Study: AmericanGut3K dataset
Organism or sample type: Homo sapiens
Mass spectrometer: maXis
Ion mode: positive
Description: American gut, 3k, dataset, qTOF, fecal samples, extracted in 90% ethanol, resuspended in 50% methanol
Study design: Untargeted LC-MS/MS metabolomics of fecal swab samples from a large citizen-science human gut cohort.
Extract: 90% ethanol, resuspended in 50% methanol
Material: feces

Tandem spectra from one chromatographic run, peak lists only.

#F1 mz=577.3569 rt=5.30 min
98.9876 12
144.0773 7
153.0706 7
177.1118 13
227.2051 8
261.1931 6
267.1683 16
274.1907 6
276.2023 6
323.2565 9
333.6997 7
454.9153 7
519.2701 6
555.2693 8
557.4379 8
574.3633 9
575.3606 19
577.3556 100

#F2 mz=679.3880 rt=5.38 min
131.0841 6
133.0955 6
172.1405 6
213.1264 5
218.0853 6
239.1543 9
335.1653 9
349.1230 6
349.1829 20
357.1415 18
371.1614 16
391.1448 5
419.2477 6
553.3391 7
634.3967 7
677.3211 5
677.4456 22
679.3882 100

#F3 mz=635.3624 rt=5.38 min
132.0902 4
133.0833 6
171.1368 4
269.2117 4
309.1825 4
317.1832 4
327.1998 8
331.2037 8
345.2065 12
377.2446 4
377.3049 4
497.2761 6
519.2557 4
557.2942 5
579.2853 4
632.4132 4
633.3738 5
635.3623 100

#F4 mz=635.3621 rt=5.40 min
95.9673 3
171.1341 6
187.1538 4
253.2189 3
269.2083 8
275.2017 4
313.1878 6
317.2093 3
327.1964 3
333.2225 4
345.2150 6
377.2289 3
474.7304 3
491.2418 8
616.3943 3
632.3983 3
633.3145 3
635.3624 100

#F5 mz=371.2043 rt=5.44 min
91.0577 2
97.0994 1
143.0489 1
155.1055 1
157.0306 1
161.0641 1
162.1352 1
195.1293 1
200.1511 1
201.1630 1
205.2000 1
329.1995 1
346.0113 1
346.2157 2
347.2179 1
353.1393 1
369.2360 1
371.2039 100

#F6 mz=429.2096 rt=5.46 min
130.0789 8
135.1196 9
175.1482 14
189.1664 14
197.0002 9
199.0439 9
201.1190 7
255.1124 8
277.0080 10
307.1722 7
309.1781 8
345.1785 7
353.2276 9
357.1777 13
371.1711 10
405.1645 15
413.6645 8
429.2089 100

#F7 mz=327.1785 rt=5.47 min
79.0525 14
91.0494 18
104.0629 8
105.0610 8
150.1398 9
153.1283 10
171.0086 15
189.1642 11
191.0502 8
207.1749 14
217.1196 8
227.0788 9
263.2293 9
269.1127 9
275.1671 8
286.9828 8
317.1815 9
327.1797 100

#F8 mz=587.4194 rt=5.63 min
89.0597 4
133.0858 4
177.1140 2
199.1695 100
200.1729 14
569.3898 13
570.3955 4
587.4203 13

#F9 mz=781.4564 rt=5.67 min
88.0499 5
175.0940 6
199.1715 18
239.1485 6
265.1651 6
277.0956 5
363.1618 8
373.2729 5
509.2045 6
607.3179 5
607.8218 7
760.7727 5
777.4688 11
777.5353 9
779.3839 5
779.5104 18
779.5789 7
781.4551 100

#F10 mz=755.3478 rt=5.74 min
133.0858 14
145.0992 10
169.1033 10
221.1446 10
313.2154 10
453.2623 9
513.2752 13
573.3091 16
633.3212 15
635.3026 20
663.4183 8
693.3417 23
695.3287 34
751.3889 21
752.3935 22
753.3687 100
753.4849 10
755.3543 96

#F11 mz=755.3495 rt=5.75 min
89.0582 9
169.0996 9
253.1987 9
281.2490 7
313.2042 7
453.2561 8
455.2345 10
573.3096 9
575.3101 7
633.3276 9
671.4998 8
693.3449 23
695.3215 28
696.3201 8
751.3915 12
752.3843 19
753.3704 85
755.3550 100

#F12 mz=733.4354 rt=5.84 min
87.0481 5
89.0565 7
171.1375 8
177.1123 5
183.1180 5
253.1970 15
313.2177 6
314.2245 7
371.2634 4
385.1786 5
545.3234 4
650.4616 11
673.3426 4
729.4528 5
730.4538 5
731.4531 6
731.5146 6
733.4358 100

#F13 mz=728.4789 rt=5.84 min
89.0567 19
133.0887 44
171.1374 100
177.1150 14
215.1292 53
253.1995 26
259.1510 21
385.1795 57
439.2303 16
645.4911 12
649.3858 12
649.4562 83
650.4448 16
651.4599 22
725.3330 17
725.4458 12
726.4557 18
728.4791 76

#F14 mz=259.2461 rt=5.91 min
86.0597 2
144.8625 2
146.0099 2
212.2392 9
213.2330 2
230.2480 100
231.2528 15
232.2527 3
234.9690 2
238.2265 2
240.2306 34
241.2334 5
242.2323 3
259.2466 43

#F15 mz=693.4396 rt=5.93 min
89.0597 4
145.1032 5
158.1079 3
177.1123 6
255.2153 6
315.2368 4
397.2310 3
457.2614 7
573.3063 4
575.3278 3
635.3419 7
637.3083 10
644.9120 5
689.4594 8
690.3768 4
690.4484 16
691.4444 9
693.4412 100

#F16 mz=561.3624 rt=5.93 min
118.0683 2
133.0863 5
232.1288 3
257.2569 2
258.2405 2
333.7056 2
419.2271 2
440.4383 2
490.2895 2
505.3050 3
509.8499 5
512.3257 14
512.8335 8
513.3277 8
514.3120 2
558.3443 5
559.3339 3
561.3618 100

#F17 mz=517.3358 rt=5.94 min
89.0598 3
133.0972 4
161.1189 3
203.1840 2
210.1192 3
258.2398 7
263.2064 3
275.1945 4
381.2627 5
395.2791 2
411.1294 4
431.1490 4
454.1753 4
468.2989 24
477.1840 5
514.3394 3
515.3106 6
517.3353 100

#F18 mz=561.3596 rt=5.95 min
89.0589 11
133.0869 7
147.0832 5
155.0796 5
161.1333 6
177.1101 14
221.1376 7
243.1461 5
451.2201 6
495.2625 6
510.3553 9
510.8495 10
512.3275 48
512.8337 13
513.3257 10
558.3643 7
559.3826 20
561.3650 100

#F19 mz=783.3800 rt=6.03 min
159.1175 8
171.1379 11
173.1303 7
185.1323 11
483.2677 8
541.3216 9
543.2867 11
601.3310 11
603.3271 13
604.3251 9
661.3601 16
663.3693 9
721.3764 16
722.3782 8
723.3347 14
779.3936 21
781.3976 90
783.3787 100

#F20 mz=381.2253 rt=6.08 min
93.0735 3
107.0885 2
109.0982 2
137.0935 2
137.1359 3
155.1735 2
163.0544 2
223.0507 2
261.1887 4
317.1787 3
321.2020 13
322.2087 3
323.2160 2
328.8416 2
341.2167 4
342.2191 2
379.2315 2
381.2273 100

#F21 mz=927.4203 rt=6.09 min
183.1175 7
185.1343 6
227.1821 8
305.2285 14
365.2482 10
447.2505 6
565.3176 7
747.3540 9
808.3923 8
849.6226 7
865.4014 7
867.4058 21
869.4171 6
923.4184 6
924.5880 7
925.4344 23
925.5779 8
927.4230 100

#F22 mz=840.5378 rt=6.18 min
133.0867 2
227.2005 3
228.2033 2
639.3585 2
836.5864 1
837.5042 7
838.0036 6
838.5036 3
839.0019 1
840.5378 100

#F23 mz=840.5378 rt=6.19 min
133.0860 1
227.2023 3
228.2040 2
639.3567 2
836.5844 2
837.5058 3
838.0064 2
840.5380 100

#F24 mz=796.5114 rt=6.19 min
227.2004 1
228.2054 1
595.3291 2
792.5587 1
793.4764 3
793.9771 3
794.4782 2
796.5123 100

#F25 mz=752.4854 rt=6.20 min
89.0591 1
133.0857 2
551.3033 3
749.4502 2
749.9532 2
752.4857 100

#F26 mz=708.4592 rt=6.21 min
89.0597 2
133.0863 2
177.1123 1
507.2773 4
705.4230 2
708.4592 100

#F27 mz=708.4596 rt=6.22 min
133.0858 1
507.2784 3
708.4593 100

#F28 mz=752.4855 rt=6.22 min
227.2011 1
551.3055 3
752.4861 100

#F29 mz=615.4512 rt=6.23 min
89.0597 5
133.0858 6
177.1121 3
227.2011 100
228.2044 15
419.2266 2
597.4211 15
598.4252 6
615.4512 18

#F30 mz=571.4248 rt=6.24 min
89.0591 5
133.0856 5
177.1123 3
227.2010 100
228.2043 18
553.3943 14
554.3994 4
571.4241 8

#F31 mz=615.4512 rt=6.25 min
89.0595 5
133.0862 6
177.1124 3
227.2012 100
228.2046 16
597.4214 16
598.4244 5
615.4512 17

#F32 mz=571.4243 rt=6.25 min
89.0600 5
133.0858 5
177.1131 2
227.2010 100
228.2045 16
553.3961 13
554.3981 4
571.4249 9

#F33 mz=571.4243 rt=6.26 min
89.0596 3
133.0863 4
227.2011 100
228.2045 15
553.3948 13
554.3964 4
571.4250 8

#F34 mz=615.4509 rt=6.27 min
89.0592 5
133.0858 4
177.1120 2
227.2009 100
228.2041 17
553.3937 3
597.4205 10
598.4244 4
615.4503 11

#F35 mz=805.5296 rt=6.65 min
89.0589 3
133.0871 3
144.0776 1
145.1023 1
199.1340 2
201.1634 2
247.2043 1
308.2684 3
309.2551 1
369.2845 2
507.2766 3
729.4116 1
751.3853 2
801.4767 2
802.5558 2
802.6012 2
803.5101 1
805.5296 100

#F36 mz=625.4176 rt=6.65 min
227.2011 16
228.2032 3
243.9400 2
245.9388 4
247.9324 3
269.9368 2
289.9435 3
290.9306 3
331.9528 3
393.9723 3
413.9774 2
455.9878 2
475.9949 4
477.9889 3
540.0040 8
558.0157 4
622.0294 100
623.0323 26

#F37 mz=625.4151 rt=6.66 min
227.2011 27
227.9259 3
228.2043 6
243.9426 3
245.9375 4
246.9210 3
287.9467 3
289.9440 4
331.9531 4
393.9701 4
415.9733 3
455.9871 3
475.9928 3
477.9909 3
540.0086 9
558.0131 4
622.0293 100
623.0327 27

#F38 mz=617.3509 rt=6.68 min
227.9258 10
245.9372 22
246.9227 10
247.9339 9
274.9334 9
287.9490 10
289.9413 11
291.9373 9
331.9519 13
393.9696 11
413.9737 14
455.9855 10
475.9930 16
477.9868 10
540.0089 31
545.3288 13
558.0146 15
617.3516 100

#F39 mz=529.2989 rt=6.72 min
133.0860 2
166.0863 1
210.1178 2
221.1402 2
227.2007 1
255.2314 40
256.2389 5
315.2191 1
457.0701 1
457.1344 1
457.2784 16
458.2735 4
459.2780 2
519.8563 1
522.3444 1
526.3519 3
527.3212 1
529.2996 100

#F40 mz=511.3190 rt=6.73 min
89.0597 10
117.0929 2
133.0844 12
177.1127 4
210.1200 3
211.2083 2
221.1371 2
227.2009 100
228.2056 14
254.1399 3
255.2317 60
256.2365 14
276.1619 2
465.3372 3
500.3264 3
508.8431 3
509.3427 4
511.3174 90

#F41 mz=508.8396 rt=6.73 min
85.0996 2
89.0592 6
95.0857 3
133.0853 4
177.1132 2
227.2008 100
228.2033 15
229.2086 2
255.2328 57
256.2358 9
387.2516 2
395.2333 2
465.3435 2
507.2984 6
508.8449 3

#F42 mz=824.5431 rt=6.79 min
255.2333 2
256.2363 2
595.3298 2
820.5920 2
824.5435 100

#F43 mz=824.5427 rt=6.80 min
255.2322 3
256.2365 2
595.3271 2
820.5901 2
824.5435 100

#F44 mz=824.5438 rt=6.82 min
255.2321 3
256.2360 3
595.3326 3
820.5921 2
824.5436 100

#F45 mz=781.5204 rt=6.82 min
779.5132 100
781.5201 10

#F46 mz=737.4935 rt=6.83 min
735.4872 100
737.4933 11

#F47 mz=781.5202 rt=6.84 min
779.5134 100
781.5209 11

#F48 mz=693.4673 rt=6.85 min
691.4615 100
693.4681 10

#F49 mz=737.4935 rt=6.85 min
735.4880 100
737.4951 11

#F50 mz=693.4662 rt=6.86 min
691.4608 100
693.4673 10

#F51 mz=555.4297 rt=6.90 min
89.0594 3
133.0856 3
255.2323 100
256.2358 17
537.4003 13
538.4030 5
555.4293 6

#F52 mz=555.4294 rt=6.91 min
89.0593 3
133.0858 3
255.2322 100
256.2355 20
537.3992 21
538.4042 6
555.4286 10

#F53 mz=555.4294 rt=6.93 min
89.0591 3
133.0854 3
255.2326 100
256.2353 17
257.2375 2
537.4009 15
538.4022 4
555.4294 6

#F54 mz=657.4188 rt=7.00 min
133.0856 2
171.1336 2
191.1411 1
199.1327 2
215.1299 1
216.1321 1
227.2017 2
228.1987 1
259.1140 1
301.1202 2
333.2381 1
339.2510 9
340.2524 2
357.2915 2
450.7502 1
503.2842 4
519.2731 4
657.4172 100

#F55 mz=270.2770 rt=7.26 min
93.0713 56
101.0588 48
109.1039 44
119.0878 58
120.0458 56
130.1206 100
144.0921 63
158.1556 50
228.2227 54
229.2223 88
237.1160 69

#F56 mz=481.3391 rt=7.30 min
89.0593 23
131.0710 3
133.0854 25
177.1123 10
221.1414 4
239.2449 3
283.2629 100
284.2690 25
479.3385 11

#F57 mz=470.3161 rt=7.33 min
81.0689 2
85.1011 2
89.0594 4
133.0847 4
144.0761 3
177.1109 2
239.2372 9
240.2380 2
283.2633 100
284.2656 19
470.3229 10

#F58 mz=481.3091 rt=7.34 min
87.0437 2
89.0596 15
95.0860 2
133.0858 19
155.0997 2
177.1121 10
221.1397 3
239.2372 4
283.2635 70
284.2674 17
481.3071 100

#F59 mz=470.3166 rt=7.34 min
83.0867 2
85.1022 3
87.0426 2
89.0591 3
123.1142 2
133.0859 5
177.1156 2
188.1035 3
239.2372 7
283.2632 100
284.2661 16
397.2528 2
470.3179 11

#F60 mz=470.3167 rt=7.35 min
81.0691 3
89.0592 8
95.0851 3
133.0867 4
177.1117 4
188.1090 4
239.2380 12
254.1415 2
283.2635 100
284.2675 20
285.2708 3
377.2146 2
470.3197 9
